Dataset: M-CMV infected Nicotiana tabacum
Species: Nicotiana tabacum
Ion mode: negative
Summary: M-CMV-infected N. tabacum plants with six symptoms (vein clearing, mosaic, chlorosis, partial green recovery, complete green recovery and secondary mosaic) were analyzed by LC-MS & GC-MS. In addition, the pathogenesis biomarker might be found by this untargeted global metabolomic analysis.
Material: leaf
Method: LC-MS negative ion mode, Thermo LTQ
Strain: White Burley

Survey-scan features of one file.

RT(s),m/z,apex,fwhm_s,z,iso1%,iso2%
8,222.2,7.9e2,4,-,-,-
9,160.2,9.5e2,11,-,-,-
17,88.1,2.4e3,20,-,-,-
31,222.3,1.1e3,4,-,-,-
33,405.1,4.7e3,2,1,23,-
33,381.0,1.2e3,4,-,-,-
33,597.9,8.1e2,4,1,49,-
34,613.0,3.8e3,3,1,30,-
34,638.2,3.3e3,2,1,22,-
34,421.1,2.8e3,2,-,-,-
34,427.1,2.7e3,2,1,21,-
34,829.8,8.1e2,2,-,-,-
34,407.1,3.7e3,2,1,38,-
34,246.0,2.5e3,2,-,-,-
35,85.1,2.0e3,4,-,-,-
35,372.1,1.0e3,4,-,-,-
35,377.0,1.3e3,2,-,-,-
36,294.8,5.3e3,2,-,-,-
36,159.1,4.5e3,2,-,-,-
36,177.0,3.6e3,3,-,-,-
36,302.3,3.4e3,3,-,-,-
36,548.4,2.3e3,2,-,-,-
37,300.3,4.5e3,3,-,-,-
37,160.2,3.9e3,2,-,-,-
37,444.0,5.9e3,7,-,-,-
37,277.1,5.2e3,2,-,-,-
37,445.1,3.6e3,3,-,-,-
37,409.2,3.4e3,2,-,-,-
37,478.8,6.8e3,2,-,-,-
37,308.2,6.8e3,2,-,-,-
37,328.8,6.6e3,3,-,-,-
37,425.0,6.6e3,2,-,-,-
37,151.0,6.4e3,4,-,-,-
37,790.7,5.9e3,3,1,65,-
37,385.0,5.9e3,4,-,-,-
37,480.9,5.9e3,2,-,-,-
37,303.1,5.9e3,2,-,-,-
37,443.1,5.2e3,2,-,-,-
37,772.8,5.0e3,6,-,-,-
37,618.8,4.8e3,3,-,-,-
